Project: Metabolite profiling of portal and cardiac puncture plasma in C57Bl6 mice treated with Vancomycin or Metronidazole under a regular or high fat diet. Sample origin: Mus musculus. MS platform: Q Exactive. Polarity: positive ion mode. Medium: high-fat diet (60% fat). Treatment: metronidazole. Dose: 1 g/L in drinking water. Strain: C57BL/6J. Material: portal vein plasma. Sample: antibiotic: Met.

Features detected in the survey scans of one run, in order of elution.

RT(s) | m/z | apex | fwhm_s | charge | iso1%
303 | 114.091 | 2.3e5 | 36 | - | -
303 | 551.894 | 2.5e5 | 5 | - | -
303 | 248.111 | 3.6e5 | 8 | - | -
304 | 551.392 | 4.4e5 | 5 | 1 | 33
304 | 522.873 | 3.2e5 | 4 | - | -
304 | 601.515 | 9.9e5 | 3 | 1 | 48
304 | 660.466 | 3.7e5 | 7 | 1 | 41
304 | 580.412 | 3.1e5 | 7 | - | -
304 | 532.366 | 2.1e5 | 4 | - | -
305 | 383.113 | 4.0e5 | 3 | - | -
305 | 301.137 | 3.4e5 | 4 | - | -
305 | 603.531 | 2.7e6 | 3 | 1 | 43
305 | 474.324 | 4.1e5 | 5 | - | -
305 | 660.968 | 3.0e5 | 5 | - | -
305 | 740.520 | 2.3e5 | 1 | - | -
305 | 466.173 | 2.9e5 | 3 | - | -
306 | 268.102 | 1.2e6 | 5 | - | -
306 | 522.371 | 5.5e5 | 6 | 1 | 21
306 | 631.445 | 5.7e5 | 6 | 2 | 81
306 | 159.030 | 4.0e5 | 7 | - | -
306 | 577.515 | 3.1e5 | 4 | 1 | 50
306 | 152.056 | 5.9e5 | 4 | - | -
306 | 493.350 | 4.0e5 | 7 | - | -
306 | 172.096 | 4.0e5 | 6 | - | -
307 | 575.499 | 1.4e6 | 3 | 1 | 41
307 | 602.425 | 8.1e5 | 7 | 2 | 84
307 | 202.052 | 2.5e5 | 5 | - | -
307 | 190.106 | 4.2e5 | 6 | - | -
307 | 226.127 | 2.4e5 | 7 | - | -
307 | 270.093 | 2.9e5 | 5 | - | -
307 | 214.106 | 2.6e5 | 5 | - | -
308 | 74.096 | 2.0e6 | 6 | - | -
308 | 493.852 | 2.1e5 | 6 | - | -
308 | 239.147 | 1.4e6 | 25 | - | -
308 | 162.075 | 1.0e6 | 11 | - | -
308 | 391.099 | 1.0e6 | 4 | 1 | 16
308 | 306.028 | 2.2e5 | 2 | - | -
308 | 307.024 | 5.5e5 | 6 | - | -
308 | 141.000 | 4.7e5 | 20 | - | -
308 | 159.027 | 3.0e5 | 16 | - | -
309 | 390.103 | 3.3e5 | 3 | - | -
309 | 263.072 | 9.9e5 | 11 | 1 | 10
309 | 573.906 | 4.8e5 | 7 | - | -
309 | 219.025 | 3.8e5 | 10 | - | -
309 | 464.329 | 2.6e5 | 8 | - | -
309 | 416.283 | 4.8e5 | 6 | 1 | 26
309 | 284.205 | 3.6e5 | 21 | - | -
309 | 329.234 | 1.8e5 | 4 | - | -
310 | 712.000 | 2.5e5 | 7 | - | -
310 | 83.060 | 1.0e6 | 21 | - | -
310 | 573.404 | 8.6e5 | 7 | - | -
310 | 135.101 | 3.1e5 | 68 | - | -
311 | 283.173 | 1.9e6 | 7 | 1 | 17
311 | 328.231 | 7.0e5 | 6 | - | -
311 | 682.478 | 6.1e5 | 6 | 2 | 61
311 | 358.241 | 3.5e5 | 5 | - | -
311 | 711.499 | 3.0e5 | 7 | - | -
311 | 184.057 | 3.0e5 | 7 | - | -
311 | 305.155 | 3.0e5 | 5 | - | -
311 | 298.112 | 1.3e6 | 8 | 1 | 14
311 | 130.158 | 9.3e5 | 10 | - | -
311 | 166.071 | 4.8e5 | 5 | - | -
311 | 544.886 | 4.2e5 | 7 | 2 | 37
311 | 654.461 | 2.1e5 | 6 | - | -
312 | 574.408 | 2.0e5 | 4 | - | -
312 | 259.077 | 1.9e5 | 10 | - | -
312 | 320.094 | 4.4e5 | 6 | 1 | 14
312 | 85.039 | 2.5e5 | 24 | - | -
313 | 544.384 | 5.6e5 | 9 | - | -
313 | 653.960 | 4.5e5 | 8 | 1 | 17
313 | 80.020 | 1.7e6 | 2 | - | -
313 | 280.148 | 1.4e6 | 7 | 1 | 11
313 | 256.174 | 6.1e5 | 22 | 1 | 10
313 | 342.137 | 3.8e5 | 1 | - | -
313 | 235.091 | 3.6e5 | 7 | - | -
313 | 364.118 | 2.1e5 | 2 | - | -
314 | 653.458 | 6.1e5 | 8 | - | -
314 | 103.050 | 5.0e5 | 7 | - | -
314 | 80.020 | 1.4e6 | 3 | - | -
314 | 505.386 | 2.1e5 | 3 | 1 | 13
315 | 130.060 | 4.2e5 | 27 | - | -
315 | 273.046 | 9.3e5 | 8 | - | -
315 | 624.437 | 6.9e5 | 8 | - | -
315 | 515.865 | 2.6e5 | 7 | - | -
316 | 195.122 | 1.6e6 | 69 | - | -
316 | 514.368 | 1.9e5 | 6 | - | -
316 | 74.096 | 2.6e6 | 8 | - | -
316 | 258.076 | 9.6e5 | 8 | - | -
316 | 238.092 | 4.4e5 | 5 | 1 | 12
316 | 227.174 | 2.5e5 | 4 | - | -
316 | 734.014 | 2.2e5 | 7 | - | -
316 | 625.440 | 2.1e5 | 6 | - | -
317 | 624.939 | 4.4e5 | 8 | - | -
317 | 402.267 | 1.9e5 | 5 | - | -
317 | 260.073 | 8.2e5 | 12 | 1 | 12
317 | 733.512 | 3.2e5 | 6 | - | -
317 | 576.391 | 1.9e5 | 5 | 1 | 39
317 | 74.096 | 2.7e6 | 2 | - | -
317 | 595.417 | 7.0e5 | 7 | 2 | 61
317 | 515.363 | 3.4e5 | 8 | 1 | 32
318 | 100.075 | 2.1e5 | 70 | - | -
318 | 704.491 | 4.7e5 | 7 | 2 | 71
318 | 257.111 | 3.6e5 | 5 | 1 | 15
319 | 196.153 | 3.1e5 | 25 | - | -
319 | 74.096 | 2.7e6 | 3 | - | -
319 | 550.626 | 1.1e6 | 4 | 1 | 44
319 | 130.158 | 1.1e6 | 9 | - | -
320 | 518.351 | 3.0e5 | 5 | 1 | 31
320 | 223.987 | 2.5e5 | 67 | - | -
320 | 596.420 | 2.5e5 | 6 | - | -
320 | 233.062 | 8.2e5 | 7 | - | -
321 | 81.025 | 2.5e5 | 1 | - | -
321 | 79.018 | 8.5e5 | 2 | - | -
321 | 522.594 | 2.4e5 | 4 | 1 | 42
321 | 486.342 | 2.1e5 | 9 | 2 | 77
321 | 529.043 | 2.6e5 | 5 | 3 | 76
322 | 215.092 | 1.7e6 | 76 | - | -
322 | 675.470 | 5.0e5 | 9 | 2 | 90
322 | 173.077 | 1.8e5 | 18 | - | -
322 | 211.043 | 3.0e5 | 11 | - | -
322 | 509.696 | 2.3e5 | 7 | - | -
322 | 566.396 | 4.9e5 | 8 | 2 | 52
322 | 81.025 | 2.6e5 | 3 | - | -
323 | 240.179 | 3.8e5 | 66 | - | -
323 | 158.026 | 1.2e6 | 75 | - | -
323 | 537.377 | 2.9e5 | 9 | - | -
323 | 527.400 | 2.5e5 | 4 | - | -
323 | 510.030 | 2.1e5 | 7 | 3 | 62
323 | 296.043 | 2.1e5 | 16 | - | -
323 | 647.453 | 2.1e5 | 7 | - | -
324 | 244.060 | 3.4e5 | 5 | 1 | 12
324 | 98.984 | 2.2e5 | 4 | - | -
324 | 216.084 | 7.1e5 | 75 | - | -
324 | 427.311 | 2.0e5 | 4 | - | -
324 | 190.049 | 1.6e6 | 3 | 1 | 12
324 | 646.952 | 3.9e5 | 8 | - | -
324 | 220.062 | 3.2e5 | 6 | - | -
324 | 727.006 | 2.6e5 | 7 | - | -
324 | 457.321 | 2.3e5 | 5 | 2 | 45
325 | 460.309 | 3.1e5 | 5 | 1 | 28
325 | 490.683 | 2.0e5 | 3 | - | -
325 | 646.450 | 5.8e5 | 7 | - | -
325 | 130.158 | 1.0e6 | 5 | - | -
325 | 223.964 | 4.2e5 | 5 | - | -
326 | 726.504 | 3.4e5 | 7 | 1 | 39
326 | 490.349 | 1.9e5 | 6 | - | -
326 | 74.096 | 2.9e6 | 9 | - | -
326 | 219.009 | 1.0e6 | 5 | 1 | 2
326 | 120.011 | 7.2e5 | 5 | - | -
326 | 144.008 | 3.9e5 | 5 | - | -
326 | 323.001 | 3.0e5 | 4 | - | -
326 | 81.025 | 2.5e5 | 2 | - | -
326 | 245.946 | 1.9e5 | 5 | - | -
326 | 130.049 | 2.0e5 | 9 | - | -
327 | 183.112 | 6.0e5 | 5 | 1 | 11
327 | 122.026 | 4.1e5 | 5 | - | -
327 | 617.429 | 5.1e5 | 8 | 2 | 69
327 | 544.053 | 2.1e5 | 7 | - | -
327 | 181.052 | 6.0e5 | 5 | - | -
328 | 708.142 | 1.8e6 | 4 | - | -
328 | 130.158 | 9.7e5 | 8 | - | -
328 | 312.128 | 3.0e5 | 4 | - | -
328 | 226.109 | 2.5e5 | 5 | - | -
328 | 126.054 | 2.0e5 | 26 | - | -
328 | 222.096 | 9.1e5 | 13 | 1 | 9
328 | 226.081 | 1.9e6 | 4 | 1 | 9
328 | 155.053 | 5.6e5 | 3 | - | -
328 | 141.000 | 4.0e5 | 44 | - | -
328 | 112.050 | 3.5e5 | 5 | - | -
328 | 710.139 | 2.8e5 | 3 | 1 | 36
328 | 182.984 | 6.8e5 | 2 | - | -
328 | 709.145 | 5.6e5 | 4 | - | -
328 | 141.958 | 3.6e5 | 2 | - | -
328 | 451.154 | 2.3e5 | 3 | 1 | 26
328 | 543.719 | 2.1e5 | 7 | - | -
329 | 80.020 | 7.3e5 | 14 | - | -
329 | 588.410 | 3.2e5 | 8 | 2 | 70
329 | 508.355 | 1.9e5 | 10 | 1 | 28
329 | 204.086 | 1.0e6 | 14 | - | -
329 | 697.483 | 4.5e5 | 8 | 2 | 79
329 | 524.371 | 2.8e5 | 7 | - | -
329 | 138.054 | 1.9e5 | 9 | - | -
329 | 133.071 | 1.9e5 | 5 | - | -
329 | 774.536 | 1.1e6 | 3 | 1 | 56
329 | 402.267 | 2.1e5 | 5 | 1 | 29
330 | 140.106 | 2.8e5 | 9 | - | -
330 | 248.062 | 2.2e5 | 5 | - | -
330 | 151.096 | 7.2e5 | 70 | - | -
331 | 524.706 | 2.8e5 | 7 | - | -
332 | 549.413 | 2.2e5 | 3 | 2 | 69
332 | 790.531 | 2.0e6 | 3 | 1 | 48
332 | 327.199 | 6.6e5 | 6 | 1 | 17
332 | 668.965 | 3.4e5 | 6 | 2 | 44
332 | 792.546 | 1.9e6 | 3 | 1 | 48
333 | 724.521 | 2.4e6 | 3 | 1 | 47
333 | 505.358 | 2.7e5 | 7 | - | -
333 | 333.199 | 2.2e5 | 4 | 1 | 19
333 | 349.181 | 2.0e5 | 4 | - | -
333 | 749.018 | 1.9e5 | 6 | 1 | 27
333 | 668.463 | 4.5e5 | 9 | - | -
333 | 372.256 | 4.2e5 | 5 | 1 | 17
333 | 387.355 | 1.9e5 | 4 | 1 | 20
333 | 360.336 | 1.0e6 | 4 | 1 | 24
333 | 83.060 | 7.0e5 | 4 | - | -
333 | 186.075 | 3.0e5 | 14 | - | -
333 | 559.388 | 2.1e5 | 10 | - | -
333 | 562.376 | 1.9e5 | 5 | - | -
334 | 205.067 | 2.2e6 | 9 | 1 | 7
334 | 80.024 | 1.5e6 | 5 | - | -
334 | 767.534 | 1.5e6 | 3 | - | -
334 | 782.598 | 1.0e6 | 5 | 1 | 56
334 | 428.246 | 2.7e5 | 9 | - | -
334 | 388.391 | 4.3e5 | 4 | - | -
334 | 74.096 | 2.3e6 | 1 | - | -
334 | 214.084 | 2.6e5 | 9 | - | -
334 | 385.086 | 1.8e6 | 4 | 1 | 19
334 | 136.061 | 4.5e5 | 5 | - | -
334 | 639.442 | 4.0e5 | 9 | - | -
334 | 505.024 | 2.9e5 | 7 | - | -
334 | 446.293 | 2.0e5 | 5 | - | -
335 | 780.581 | 7.8e5 | 9 | 1 | 50
335 | 267.153 | 4.9e5 | 7 | 1 | 13
335 | 84.945 | 2.6e5 | 2 | - | -
335 | 762.499 | 2.6e5 | 4 | 1 | 50
335 | 784.608 | 1.8e5 | 6 | - | -
335 | 244.077 | 1.9e6 | 12 | 1 | 9
335 | 754.567 | 2.4e6 | 3 | 1 | 49
335 | 558.394 | 2.2e5 | 5 | 3 | 84
335 | 750.536 | 2.3e6 | 3 | 1 | 55
336 | 83.060 | 6.7e5 | 8 | - | -
336 | 728.553 | 6.3e5 | 3 | 1 | 41
336 | 332.307 | 2.6e5 | 6 | - | -
336 | 738.500 | 2.4e5 | 3 | 1 | 43
337 | 719.998 | 2.6e5 | 8 | 2 | 48
337 | 771.561 | 1.9e5 | 6 | - | -
337 | 726.537 | 5.9e5 | 3 | 1 | 53
337 | 639.944 | 2.6e5 | 8 | 1 | 17
337 | 700.521 | 5.4e5 | 3 | 1 | 39
337 | 745.492 | 3.6e5 | 3 | 1 | 47
337 | 478.319 | 2.7e5 | 3 | 1 | 36
337 | 610.923 | 1.9e5 | 8 | - | -
338 | 74.096 | 2.7e6 | 4 | - | -
338 | 719.496 | 3.3e5 | 7 | - | -
338 | 276.068 | 3.0e5 | 4 | - | -
338 | 539.047 | 2.5e5 | 8 | - | -
338 | 307.163 | 2.1e5 | 3 | 1 | 21
338 | 742.532 | 2.1e6 | 3 | 1 | 46
338 | 758.598 | 5.3e5 | 3 | 1 | 55
339 | 778.530 | 2.0e5 | 3 | 1 | 36
339 | 80.024 | 1.3e6 | 3 | - | -
339 | 185.127 | 9.1e5 | 4 | 1 | 11
339 | 366.289 | 4.6e5 | 4 | 1 | 25
339 | 581.329 | 2.8e5 | 3 | 1 | 32
339 | 539.381 | 2.5e5 | 8 | - | -
339 | 504.335 | 2.1e5 | 6 | 1 | 25
339 | 450.314 | 1.9e5 | 4 | 2 | 39
339 | 690.475 | 3.7e5 | 7 | - | -
339 | 760.613 | 3.2e5 | 3 | - | -
340 | 730.568 | 1.6e6 | 3 | 1 | 44
340 | 732.583 | 9.5e5 | 3 | 1 | 47
340 | 610.421 | 2.9e5 | 8 | - | -
341 | 716.517 | 2.0e6 | 3 | 1 | 45
341 | 520.034 | 2.8e5 | 7 | - | -
341 | 714.501 | 1.9e5 | 3 | 1 | 47
341 | 348.324 | 1.9e5 | 6 | 1 | 32
341 | 270.314 | 4.9e5 | 4 | - | -
341 | 226.142 | 3.3e5 | 7 | 1 | 17
341 | 571.425 | 3.2e5 | 3 | 2 | 57
341 | 130.158 | 1.1e6 | 8 | - | -
341 | 254.158 | 3.4e5 | 12 | - | -
341 | 704.553 | 3.3e5 | 3 | 1 | 46
341 | 677.241 | 3.1e5 | 6 | 1 | 41
341 | 690.977 | 2.4e5 | 9 | - | -
342 | 702.537 | 3.4e5 | 3 | 1 | 49
342 | 519.699 | 3.0e5 | 8 | - | -
342 | 132.076 | 2.0e5 | 2 | - | -
342 | 340.355 | 1.4e6 | 5 | 1 | 23
342 | 661.456 | 3.0e5 | 9 | - | -
342 | 496.216 | 2.8e5 | 9 | - | -
343 | 214.084 | 2.6e5 | 3 | - | -
344 | 496.204 | 3.2e5 | 9 | - | -
344 | 81.017 | 2.6e6 | 10 | - | -
344 | 80.024 | 1.1e6 | 1 | - | -
344 | 374.339 | 3.5e5 | 4 | 1 | 26
344 | 553.722 | 2.6e5 | 8 | - | -
344 | 80.024 | 1.2e6 | 4 | - | -
344 | 581.402 | 1.8e5 | 9 | - | -
345 | 361.271 | 5.4e5 | 3 | 1 | 29
345 | 468.438 | 4.7e5 | 3 | 1 | 27
345 | 79.018 | 4.1e5 | 5 | - | -
345 | 262.178 | 3.3e5 | 7 | 1 | 20
345 | 500.352 | 2.9e5 | 8 | 3 | 91
345 | 661.957 | 2.3e5 | 8 | 2 | 45
345 | 130.158 | 1.4e6 | 4 | - | -
345 | 335.092 | 5.5e5 | 6 | 1 | 13
345 | 621.298 | 2.9e5 | 3 | 1 | 32
345 | 83.060 | 5.9e5 | 28 | 1 | 6
345 | 554.056 | 2.4e5 | 7 | - | -
345 | 157.060 | 2.2e5 | 4 | - | -
346 | 299.160 | 1.9e5 | 3 | - | -
347 | 368.422 | 3.0e6 | 4 | 1 | 29
347 | 122.096 | 3.6e5 | 64 | 1 | 12
347 | 130.158 | 2.1e6 | 2 | - | -
347 | 314.339 | 1.9e5 | 4 | - | -
348 | 440.407 | 8.0e5 | 3 | 1 | 29
348 | 515.207 | 2.1e5 | 3 | 1 | 21
348 | 346.308 | 1.5e6 | 4 | 1 | 23
348 | 312.324 | 3.3e5 | 6 | 1 | 27
348 | 517.194 | 2.5e5 | 5 | - | -
348 | 258.107 | 6.1e5 | 5 | 1 | 12
348 | 615.175 | 2.5e5 | 4 | 1 | 43
348 | 712.990 | 2.2e5 | 7 | 2 | 47
349 | 130.158 | 2.9e6 | 2 | - | -
349 | 80.024 | 1.1e6 | 4 | - | -
349 | 516.191 | 1.0e6 | 4 | - | -
349 | 112.050 | 6.6e5 | 5 | - | -
349 | 173.091 | 3.6e5 | 5 | 1 | 8
349 | 593.438 | 2.9e5 | 4 | 1 | 31
349 | 286.308 | 2.1e5 | 3 | - | -
349 | 280.088 | 2.1e5 | 5 | - | -
349 | 632.435 | 2.1e5 | 9 | - | -
349 | 228.267 | 1.0e6 | 5 | 1 | 15
349 | 342.370 | 7.9e5 | 5 | 1 | 24
349 | 166.071 | 1.1e6 | 1 | - | -
349 | 340.391 | 6.8e5 | 3 | 1 | 25
349 | 534.375 | 2.9e5 | 8 | 3 | 89
349 | 712.488 | 2.5e5 | 8 | 1 | 42
350 | 568.397 | 2.3e5 | 6 | 1 | 22
350 | 593.940 | 2.0e5 | 3 | 2 | 44
350 | 393.207 | 4.2e5 | 4 | 1 | 16
350 | 416.283 | 3.9e5 | 5 | - | -
350 | 372.241 | 2.1e5 | 3 | 1 | 25
351 | 515.028 | 2.9e5 | 8 | 3 | 94
351 | 568.731 | 2.0e5 | 8 | - | -
351 | 389.255 | 9.1e5 | 5 | 1 | 17
351 | 80.020 | 3.7e5 | 21 | - | -
351 | 358.225 | 1.9e5 | 3 | 1 | 30
351 | 166.071 | 2.5e6 | 3 | 1 | 7
351 | 371.225 | 2.4e5 | 5 | - | -
351 | 683.467 | 2.2e5 | 8 | 2 | 69
351 | 603.289 | 1.9e5 | 3 | 1 | 28
352 | 139.049 | 7.3e5 | 4 | - | -
352 | 258.277 | 6.2e5 | 3 | 1 | 19
352 | 188.053 | 3.0e5 | 3 | - | -
352 | 214.084 | 2.4e5 | 12 | - | -
352 | 337.210 | 2.1e5 | 3 | 1 | 22
352 | 259.200 | 1.8e5 | 7 | - | -
353 | 472.272 | 6.1e5 | 8 | 1 | 23
353 | 242.283 | 2.7e5 | 4 | 1 | 19
353 | 312.360 | 1.1e6 | 3 | 1 | 22
353 | 244.077 | 8.8e5 | 5 | - | -
353 | 203.052 | 7.5e5 | 5 | - | -
353 | 141.958 | 3.2e5 | 6 | - | -
353 | 277.087 | 2.8e5 | 5 | - | -
353 | 282.277 | 2.0e5 | 3 | - | -
353 | 182.984 | 8.8e5 | 3 | 1 | 6
353 | 300.287 | 8.0e5 | 3 | 1 | 21
353 | 318.277 | 2.5e5 | 5 | 1 | 31
353 | 211.043 | 2.0e5 | 7 | - | -
353 | 200.236 | 1.4e6 | 4 | 1 | 14
353 | 186.221 | 2.7e5 | 16 | - | -
354 | 169.075 | 3.0e5 | 3 | - | -
354 | 302.303 | 5.1e5 | 4 | 1 | 24
354 | 549.050 | 2.7e5 | 8 | 3 | 73
354 | 212.117 | 2.2e6 | 3 | 1 | 13
355 | 348.323 | 5.6e5 | 6 | 1 | 25
355 | 430.386 | 3.0e5 | 3 | 1 | 27
355 | 245.184 | 1.1e6 | 5 | 1 | 12
355 | 734.501 | 2.2e5 | 8 | - | -
355 | 443.306 | 1.9e5 | 4 | 2 | 48
356 | 570.116 | 1.5e6 | 4 | 1 | 28
356 | 226.142 | 3.3e5 | 6 | - | -
356 | 80.024 | 8.9e5 | 5 | - | -
356 | 246.093 | 3.2e5 | 4 | 1 | 9
356 | 495.680 | 2.7e5 | 6 | 3 | 62
356 | 323.194 | 2.2e5 | 3 | 1 | 22
357 | 230.246 | 1.3e6 | 3 | 1 | 16
357 | 284.329 | 9.6e5 | 3 | 1 | 19
357 | 216.031 | 1.7e6 | 4 | 1 | 7
357 | 80.024 | 8.7e5 | 2 | - | -
357 | 615.450 | 2.6e5 | 4 | 2 | 65
357 | 331.037 | 2.8e5 | 4 | - | -
358 | 79.019 | 3.2e5 | 5 | - | -
358 | 231.169 | 2.1e6 | 5 | 1 | 12
358 | 530.037 | 2.4e5 | 6 | - | -
358 | 369.136 | 2.0e5 | 3 | 1 | 19
358 | 81.017 | 1.9e6 | 4 | - | -
358 | 146.980 | 1.5e6 | 8 | - | -
358 | 278.246 | 3.3e5 | 3 | 1 | 21
358 | 402.355 | 2.2e5 | 3 | 1 | 30
358 | 172.205 | 2.2e5 | 3 | 1 | 22
359 | 288.288 | 3.0e5 | 3 | 1 | 22
359 | 339.204 | 5.1e5 | 3 | 1 | 24
359 | 314.303 | 2.5e5 | 3 | 1 | 22
359 | 474.253 | 2.3e5 | 3 | 1 | 34
359 | 705.481 | 1.8e5 | 8 | - | -
360 | 218.047 | 1.5e6 | 4 | 1 | 8
360 | 529.703 | 2.9e5 | 7 | - | -
360 | 150.054 | 2.4e5 | 3 | - | -
360 | 129.065 | 2.4e5 | 4 | - | -
